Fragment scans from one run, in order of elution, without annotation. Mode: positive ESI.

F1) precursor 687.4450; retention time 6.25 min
[136.0761] 32
[171.1494] 29
[199.1450] 68
[199.1793] 27
[213.1586] 41
[227.1753] 34
[235.1441] 47
[249.1600] 16
[263.1388] 100
[277.1553] 36
[298.2118] 33
[312.2287] 42
[326.2417] 29
[331.1997] 15
[362.2073] 55
[376.2224] 45
[390.2380] 27
[425.3113] 18
[430.2730] 16
[461.2813] 20
[461.3104] 19
[475.2910] 37
[489.3035] 30
[543.3508] 15
[574.3607] 19
[588.3791] 38
[659.4560] 16
[687.4440] 33

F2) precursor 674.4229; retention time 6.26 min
[142.0205] 6
[201.0918] 19
[245.0836] 100
[246.0878] 12
[247.0852] 4
[363.2048] 5

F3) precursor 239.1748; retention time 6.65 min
[111.0549] 22
[136.1004] 5
[137.0727] 20
[139.0863] 25
[147.0922] 6
[148.1017] 6
[151.1234] 4
[152.0576] 5
[163.0867] 12
[164.0911] 6
[167.0804] 100
[168.0833] 7
[178.1098] 8
[179.1185] 20
[181.0997] 7
[189.1388] 8
[191.1157] 5
[196.1211] 10
[221.1681] 7
[239.1758] 83

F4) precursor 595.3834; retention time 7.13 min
[317.2252] 13
[595.3835] 100

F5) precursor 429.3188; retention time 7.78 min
[86.0965] 4
[120.0822] 3
[355.2158] 11
[373.2294] 8
[374.2318] 3
[429.3186] 100

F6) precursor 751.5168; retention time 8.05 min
[291.2339] 5
[751.5188] 100

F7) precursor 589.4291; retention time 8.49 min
[587.5460] 5
[589.4296] 100

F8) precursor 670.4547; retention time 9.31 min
[667.4101] 6
[670.4568] 100

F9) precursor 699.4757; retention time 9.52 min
[117.0903] 5
[699.4792] 100

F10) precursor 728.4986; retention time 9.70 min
[186.1218] 5
[728.4967] 100

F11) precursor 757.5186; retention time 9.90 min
[184.0744] 5
[389.2538] 3
[447.2971] 5
[755.4543] 6
[757.5182] 100

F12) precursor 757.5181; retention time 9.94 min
[184.0745] 2
[186.1245] 2
[447.2943] 2
[448.2944] 3
[679.4565] 4
[737.5024] 3
[755.4619] 4
[757.5169] 100

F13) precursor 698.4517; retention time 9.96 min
[87.0450] 5
[675.4465] 6
[675.9343] 6
[698.4502] 100

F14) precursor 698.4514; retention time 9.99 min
[87.0450] 5
[475.2988] 5
[675.4443] 6
[675.9538] 5
[698.4532] 100

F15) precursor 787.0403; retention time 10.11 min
[117.0922] 3
[157.1054] 3
[175.1330] 3
[184.0680] 3
[186.1254] 5
[215.1459] 2
[284.8122] 3
[389.2411] 2
[447.2888] 2
[505.3388] 4
[680.4609] 2
[785.5272] 8
[787.0417] 100

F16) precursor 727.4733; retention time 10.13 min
[341.1972] 4
[359.2002] 4
[704.4761] 7
[704.9934] 4
[727.4714] 100

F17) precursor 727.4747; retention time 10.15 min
[200.1195] 5
[704.4717] 8
[704.9692] 4
[724.9584] 4
[727.4719] 100

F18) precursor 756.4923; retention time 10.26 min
[184.0741] 4
[533.3242] 3
[733.9868] 4
[756.4937] 100

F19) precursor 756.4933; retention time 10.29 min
[157.1249] 3
[200.1182] 4
[359.2093] 3
[476.2926] 3
[733.4919] 3
[733.9909] 5
[756.4920] 100

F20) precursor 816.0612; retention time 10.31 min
[117.0903] 2
[186.1240] 2
[389.2554] 2
[447.2824] 3
[505.3342] 3
[563.3779] 2
[679.4591] 3
[737.5007] 3
[814.5402] 7
[816.0637] 100

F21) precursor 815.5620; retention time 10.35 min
[184.0692] 2
[186.1254] 3
[389.2424] 3
[447.2933] 2
[505.3354] 3
[506.3333] 2
[622.4158] 2
[679.4492] 2
[795.5583] 2
[815.5616] 100

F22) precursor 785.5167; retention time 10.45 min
[184.0713] 2
[190.9024] 2
[417.2496] 6
[475.2947] 3
[591.3735] 3
[649.4131] 3
[762.5198] 4
[763.0176] 6
[785.5131] 100

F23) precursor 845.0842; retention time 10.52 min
[117.0937] 2
[447.2873] 2
[505.3371] 3
[563.3755] 4
[621.4198] 3
[679.4490] 2
[737.4995] 2
[795.5522] 2
[843.5688] 10
[845.0818] 100

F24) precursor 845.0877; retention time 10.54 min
[117.0888] 3
[157.1029] 3
[157.1216] 2
[175.1301] 2
[186.1238] 2
[244.1685] 2
[389.2555] 3
[447.2959] 3
[505.3397] 2
[563.3808] 2
[621.4188] 3
[622.4233] 2
[679.4597] 2
[680.4739] 2
[796.5568] 3
[843.5666] 6
[845.0836] 100

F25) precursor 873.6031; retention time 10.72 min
[99.0789] 3
[117.0884] 2
[157.1043] 2
[447.2900] 3
[505.3415] 4
[563.3745] 3
[621.4238] 4
[679.4586] 2
[737.5018] 4
[795.5353] 2
[853.5828] 3
[873.6033] 100

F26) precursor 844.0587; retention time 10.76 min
[359.2096] 3
[417.2472] 4
[418.2547] 2
[475.2850] 3
[533.3255] 3
[591.3776] 3
[649.4081] 4
[707.4528] 3
[844.0557] 100

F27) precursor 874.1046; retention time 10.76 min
[157.1033] 3
[175.1325] 3
[215.1431] 2
[447.2924] 3
[505.3356] 3
[563.3809] 3
[621.4240] 3
[737.5046] 3
[872.5862] 5
[874.1044] 100

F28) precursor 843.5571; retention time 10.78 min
[87.0454] 5
[190.9040] 2
[200.1251] 2
[417.2469] 3
[475.2878] 3
[533.3228] 3
[592.3902] 2
[649.4042] 4
[707.4598] 2
[765.4937] 3
[766.5042] 2
[841.0742] 2
[843.5554] 100

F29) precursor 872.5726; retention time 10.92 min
[229.1463] 2
[417.2421] 4
[475.2871] 5
[476.2985] 2
[533.3268] 3
[591.3686] 3
[649.4117] 3
[707.4566] 3
[765.5106] 3
[849.5742] 2
[870.5975] 3
[872.5776] 100

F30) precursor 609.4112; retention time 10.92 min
[280.2608] 8
[310.3094] 7
[563.3815] 8
[607.5255] 12
[609.4142] 100

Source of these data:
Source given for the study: food metagenome
MS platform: maXis
This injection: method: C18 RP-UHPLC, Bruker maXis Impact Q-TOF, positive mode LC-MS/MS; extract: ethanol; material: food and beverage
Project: Global Foodomics dataset 3500
MassIVE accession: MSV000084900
